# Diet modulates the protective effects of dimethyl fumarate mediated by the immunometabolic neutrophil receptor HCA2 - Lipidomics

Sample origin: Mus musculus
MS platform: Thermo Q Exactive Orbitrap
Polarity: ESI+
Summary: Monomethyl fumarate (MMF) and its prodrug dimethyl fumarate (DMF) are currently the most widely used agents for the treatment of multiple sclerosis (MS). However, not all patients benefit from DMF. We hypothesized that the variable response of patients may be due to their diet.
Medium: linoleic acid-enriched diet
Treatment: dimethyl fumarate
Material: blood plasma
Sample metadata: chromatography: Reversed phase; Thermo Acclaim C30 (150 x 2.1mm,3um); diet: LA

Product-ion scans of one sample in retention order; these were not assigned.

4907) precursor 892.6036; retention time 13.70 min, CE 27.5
mz = [146.9819,91.9511,184.0741,86.0963,824.6190,593.0510,398.4763,388.9442,185.9383,217.0432]
abundance = [1000,783,528,404,239,236,218,209,188,185]

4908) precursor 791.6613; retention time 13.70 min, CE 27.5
mz = [184.0740,185.0779,186.0785,262.2542,263.2561,264.2698,265.2729,86.0967,91.9532,187.0818,125.0003,280.2649,326.3797,436.3300,140.1201,104.1078,98.8765]
abundance = [1000,294,248,148,92,75,67,41,40,34,20,16,16,15,14,13,12]

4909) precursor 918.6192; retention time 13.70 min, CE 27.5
mz = [146.9823,91.9495,653.5532,836.6173,91.9546,668.3638,777.5441,779.5791,309.9260,779.8044,228.1990,116.9544,169.8281]
abundance = [1000,837,725,543,506,391,384,361,356,355,326,322,300]

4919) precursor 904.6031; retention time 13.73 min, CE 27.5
mz = [146.9822,653.5499,777.5426,86.0967,836.6179,631.5680,91.9530,81.0703,71.0860,184.0751,89.0602,109.1020,799.8102,222.0529,164.9931,71.0733,299.7653,340.9157,295.6850,362.3632,299.7293,87.1090,62.9171]
abundance = [1000,943,439,351,290,281,70,36,28,28,21,21,21,20,20,19,19,18,18,18,17,16,15]

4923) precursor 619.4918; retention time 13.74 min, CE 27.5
mz = [619.4897,91.9542,91.9483,397.3315,177.0702,205.2297,128.8273,66.0667]
abundance = [1000,591,491,363,282,269,242,237]

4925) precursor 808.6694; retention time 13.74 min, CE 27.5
mz = [184.0739,146.9823,86.0968,91.9522,625.5124,603.5323,625.5846,262.2547,465.2372,706.9554,135.1335,417.3328,749.5137,71.0855,61.8943,167.8470]
abundance = [1000,643,321,226,190,139,129,108,55,45,44,44,42,39,37,36]

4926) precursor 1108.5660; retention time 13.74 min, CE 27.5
mz = [91.9500,146.9821,653.5461,777.5344,836.6076,627.2631,1055.9061,997.0715,237.8820]
abundance = [1000,914,765,708,673,235,226,211,173]

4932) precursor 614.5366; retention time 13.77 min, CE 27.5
mz = [91.9500,213.7760,536.1708,155.1433,106.0036]
abundance = [1000,486,430,394,333]

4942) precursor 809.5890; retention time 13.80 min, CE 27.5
mz = [184.0743,146.9821,86.0969,91.9490,626.5150,604.5373,374.3578,767.7639,402.6871,101.8516]
abundance = [1000,675,360,273,266,118,94,91,89,73]

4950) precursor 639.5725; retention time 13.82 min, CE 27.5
mz = [57.0705,91.9494,71.0859,57.0341,606.2249,159.1393,85.1018,146.8190,173.1355,197.9113,109.0892,70.8999,81.0699]
abundance = [1000,883,834,447,373,341,334,305,298,290,286,263,260]

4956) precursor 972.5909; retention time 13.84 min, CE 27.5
mz = [653.5471,146.9823,836.6113,91.9537,777.5332,86.0967,631.5692,91.9476,509.1207,165.8406,966.8068,674.4255,309.2799,221.8750,163.9232]
abundance = [1000,864,451,436,388,349,289,228,142,141,136,135,131,127,119]

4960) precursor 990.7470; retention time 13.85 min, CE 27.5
mz = [91.9500,648.6287,91.0907,512.8718,521.8234]
abundance = [1000,966,379,308,285]

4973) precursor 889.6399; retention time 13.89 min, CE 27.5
mz = [638.5865,762.5806,86.0969,146.9823,91.9494,821.6476,70.9535,425.2592,194.9447]
abundance = [1000,603,257,204,152,148,57,44,38]

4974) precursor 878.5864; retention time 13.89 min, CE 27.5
mz = [146.9823,627.5342,86.0966,751.5301,810.5917,91.9499,605.5500,184.0740,280.1975,569.4031,481.0369,520.0956,120.1426,711.2020,561.1130,384.8383,71.0736]
abundance = [1000,552,261,240,228,210,181,66,61,60,60,57,56,56,55,52,50]

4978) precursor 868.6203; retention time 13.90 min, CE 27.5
mz = [146.9823,184.0739,91.9512,86.0970,685.5532,185.0773,809.5444,647.8446,791.6769,113.0299]
abundance = [1000,997,402,380,251,238,234,135,133,131]

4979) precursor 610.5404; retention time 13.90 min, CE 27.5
mz = [610.5417,91.9500,248.9899,135.0642,73.8739]
abundance = [1000,774,197,194,170]

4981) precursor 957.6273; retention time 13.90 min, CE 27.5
mz = [638.5910,762.5735,91.9544,86.0967,146.9825,91.9481,821.6513,502.1500,646.1356,148.0344,456.4260,153.8702,149.1261]
abundance = [1000,527,483,287,226,221,202,202,173,149,148,147,141]

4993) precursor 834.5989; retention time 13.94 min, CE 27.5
mz = [184.0740,146.9824,651.5154,86.0967,91.9524,629.5504,761.5653,185.0773,87.0995,331.3144,100.0952]
abundance = [1000,491,380,354,187,83,62,57,55,53,43]

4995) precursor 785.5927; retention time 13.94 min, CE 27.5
mz = [184.0741,86.0967,185.0776,91.9494,146.9818,104.1072,125.0006]
abundance = [1000,38,26,22,17,13,12]

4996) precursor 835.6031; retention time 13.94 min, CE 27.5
mz = [184.0743,146.9821,86.0968,652.5997,91.9538,651.5323,739.6106,76.0202,91.8737,175.8817]
abundance = [1000,751,549,543,346,150,141,118,113,109]

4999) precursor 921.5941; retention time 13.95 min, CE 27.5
mz = [670.6071,146.9825,91.9540,86.0969,854.6495,436.7924,228.9266,564.7189,277.9972,323.0171,91.9492,66.9248]
abundance = [1000,747,473,400,388,352,351,340,340,303,301,268]

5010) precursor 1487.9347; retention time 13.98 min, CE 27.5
mz = [204.0874,264.2694,186.0767,126.0554,144.0659,138.0555,290.0883,618.6208,168.0659,282.2806,600.6106,366.1407,252.2705,308.1000,602.6266,264.2412,780.6744,1452.4550,272.0766,127.0403,250.2554,764.3234,792.3662,1240.3778,959.3859,134.8644,352.3716,121.0290]
abundance = [1000,677,528,240,214,157,156,142,86,84,80,49,48,43,36,34,32,20,19,19,19,19,19,18,17,16,15,15]

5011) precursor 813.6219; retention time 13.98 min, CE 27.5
mz = [184.0741,185.0779,86.0967,91.9529,60.0812,125.0003]
abundance = [1000,65,40,18,12,10]

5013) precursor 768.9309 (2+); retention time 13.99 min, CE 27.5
mz = [1185.8009,352.0627,184.0740,1186.7910,132.9881,768.9276,1514.8527,982.7010,1496.7949,1494.6678,1382.4738,259.5158,344.3132,110.8215,168.8242]
abundance = [1000,754,697,194,93,91,85,76,70,65,58,57,49,47,46]

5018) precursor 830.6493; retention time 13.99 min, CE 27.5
mz = [184.0742,830.6464,91.9490,185.0770,86.0969,811.8018,256.8531,409.8078,353.2025,356.0208,528.8009]
abundance = [1000,588,203,105,72,66,65,61,60,59,57]

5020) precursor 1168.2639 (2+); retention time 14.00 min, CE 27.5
mz = [1185.7896,638.5886,1186.8154,762.5930,821.6564,2247.7900,1161.1077,1124.3889,184.9674]
abundance = [1000,860,566,437,426,413,326,316,219]

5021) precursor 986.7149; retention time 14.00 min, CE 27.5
mz = [986.7162,91.9536,91.9475,627.5279,161.1483,90.9448]
abundance = [1000,414,193,102,90,86]

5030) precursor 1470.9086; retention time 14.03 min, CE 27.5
mz = [204.0874,264.2694,186.0767,126.0554,144.0660,138.0555,618.6198,290.0878,168.0659,282.2806,600.6104,252.2692,366.1405,250.2544,780.6682,197.0452,272.0773,308.0986,167.0348,222.0986,108.0446,354.3739,179.0341,127.0391,602.6224,588.6046,587.6277,942.7133]
abundance = [1000,752,576,279,227,186,147,136,100,99,63,63,44,43,39,28,24,22,19,19,18,18,18,18,17,14,13,13]

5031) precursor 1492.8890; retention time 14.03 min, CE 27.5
mz = [1185.7999,982.7194,1448.8984,1186.0582,1186.1945,568.1820,1186.7952]
abundance = [1000,87,41,24,17,14,12]

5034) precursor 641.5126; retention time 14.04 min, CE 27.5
mz = [641.5140,91.9540,91.9477,623.2745,456.3350,558.1729,165.1624,147.9564,115.9970,81.9058]
abundance = [1000,283,120,76,65,59,53,50,49,47]

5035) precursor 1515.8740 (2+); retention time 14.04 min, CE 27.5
mz = [1186.8109,1515.8767,1185.8138,1497.8690,352.0610,1294.7726,2823.3638,2062.4089,1705.3187,2096.6694,442.7726]
abundance = [1000,551,537,223,180,144,133,123,121,119,87]

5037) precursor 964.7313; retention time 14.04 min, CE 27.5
mz = [91.9517,622.6138,282.2804,330.6641,300.2906,505.5273,264.2693,953.7130,428.8965,116.8474,152.8199,131.1013]
abundance = [1000,507,228,140,134,132,128,122,120,115,111,105]

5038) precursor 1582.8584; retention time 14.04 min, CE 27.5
mz = [1185.7943,919.5389,532.8620,1198.8042,308.0717,451.2159,388.0287,505.0490,270.3487,182.6245,160.1361,193.9984,155.5580,144.0296,113.2605]
abundance = [1000,303,267,266,219,216,213,209,198,166,160,158,141,139,138]

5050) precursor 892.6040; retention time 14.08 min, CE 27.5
mz = [184.0741,146.9815,641.5469,86.0966,91.9543,91.9483,765.5463,824.5640,789.2693,459.2706,822.1233,431.5137,518.9953,270.8822,631.8299]
abundance = [1000,812,554,390,310,297,254,249,188,187,173,171,169,167,165]

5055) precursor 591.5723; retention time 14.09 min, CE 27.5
mz = [71.0858,57.0705,85.1015,57.0340,91.9486,91.9549]
abundance = [1000,928,621,430,296,263]

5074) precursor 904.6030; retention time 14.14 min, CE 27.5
mz = [146.9823,653.5468,86.0965,777.5428,91.9519,836.6157,631.5674,677.7937,113.0554,179.0915]
abundance = [1000,825,396,376,363,275,241,94,93,82]

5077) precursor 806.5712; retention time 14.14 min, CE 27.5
mz = [184.0740,185.0780,91.9501,86.0969,146.9825,623.5010,186.0786,590.2008,104.1075,473.5607,149.9577,297.2126,80.8976,85.9319]
abundance = [1000,92,75,54,39,38,29,23,21,19,19,18,17,15]

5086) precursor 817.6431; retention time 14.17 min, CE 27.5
mz = [184.0740,185.0779,186.0785,91.9530,723.3604,642.4515,76.9113,104.1072,175.8772]
abundance = [1000,364,268,188,70,60,58,55,52]

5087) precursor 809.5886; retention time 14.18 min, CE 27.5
mz = [184.0738,146.9820,86.0966,91.9491,185.0771,626.5164,226.1135,83.8761,289.7701,503.9657,166.9738]
abundance = [1000,256,118,114,100,93,43,39,38,37,35]

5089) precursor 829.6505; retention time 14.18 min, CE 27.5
mz = [184.0740,86.0968,185.0775,104.1075,91.9499,125.0005]
abundance = [1000,34,29,15,15,12]

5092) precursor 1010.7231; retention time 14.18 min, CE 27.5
mz = [651.5345,91.9489,283.1352,107.1413,97.9991]
abundance = [1000,709,228,223,199]

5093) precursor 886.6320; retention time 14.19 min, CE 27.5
mz = [703.5619,91.9487,146.9824,86.0968,91.9549,692.6622,348.7150,187.8460,66.0138,73.9665]
abundance = [1000,692,679,462,426,276,248,214,201,197]

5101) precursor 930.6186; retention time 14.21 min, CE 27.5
mz = [679.5662,146.9823,803.5507,91.9487,86.0968,862.6227,657.5781,91.9550,240.9728,267.2727,130.8553,296.2607]
abundance = [1000,719,345,298,252,235,207,155,99,96,87,81]

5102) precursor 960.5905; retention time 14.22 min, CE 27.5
mz = [146.9819,641.5444,765.5305,824.5650,86.0967,721.6122,747.7410,619.5677,505.8465,371.7389,365.0782,85.1051,91.9527]
abundance = [1000,762,529,377,341,253,227,221,216,209,207,201,198]

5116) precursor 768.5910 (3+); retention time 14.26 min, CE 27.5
mz = [184.0739,627.5775,2071.4917,528.0926,1228.1163,435.3675,387.1687]
abundance = [1000,223,134,127,115,107,85]

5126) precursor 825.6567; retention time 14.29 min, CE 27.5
mz = [184.0740,146.9823,86.0967,642.5540,185.0774,620.5731,766.5466,147.9855,91.9535,125.0005,641.5480,87.1000,95.0859,104.1074]
abundance = [1000,347,143,128,67,65,31,21,19,16,14,12,11,11]

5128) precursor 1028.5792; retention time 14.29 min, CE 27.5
mz = [91.9537,824.6071,146.9823,91.9476,765.5425,641.5474,184.0738,86.0968,619.5650,78.9561,306.7836,119.9163,921.9782,202.1204]
abundance = [1000,995,677,607,494,456,452,440,405,305,279,278,274,263]

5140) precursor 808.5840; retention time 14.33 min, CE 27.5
mz = [184.0740,146.9823,625.5144,86.0967,91.9514,603.5368,749.4915,321.9295]
abundance = [1000,379,210,203,178,92,44,42]

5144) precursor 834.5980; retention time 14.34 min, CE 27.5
mz = [355.0710,299.0627,239.0957,91.0577,357.0692,167.0560,356.0716,301.0604,359.0291,300.0632,285.0101,225.0435,73.0469,361.0278,184.0737,149.0454,241.0932,240.0960,287.0078,221.0857,360.0301,114.0737,417.0385,286.0106,415.0382,344.9758,146.9819,91.9507]
abundance = [1000,958,899,784,721,615,542,461,412,381,377,361,337,287,280,246,231,206,199,199,165,152,146,135,119,111,101,101]

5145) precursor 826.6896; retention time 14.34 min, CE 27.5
mz = [184.0740,146.9823,86.0966,185.0779,643.5623,120.9667,621.5732,164.0087,91.9541,685.5435,767.5497,783.5283,87.1002,147.9857,91.9480,81.0702,186.0789,487.2224,642.5436,95.0857,184.0979,162.9569,242.9183,330.9392,104.1078,109.8923,60.0809,703.5802]
abundance = [1000,195,117,108,90,48,39,39,36,28,26,24,22,22,21,19,19,19,18,18,17,17,15,15,15,14,14,14]

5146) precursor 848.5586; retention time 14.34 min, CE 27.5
mz = [184.0740,86.0967,848.5500,125.0003,104.1073]
abundance = [1000,47,17,12,11]
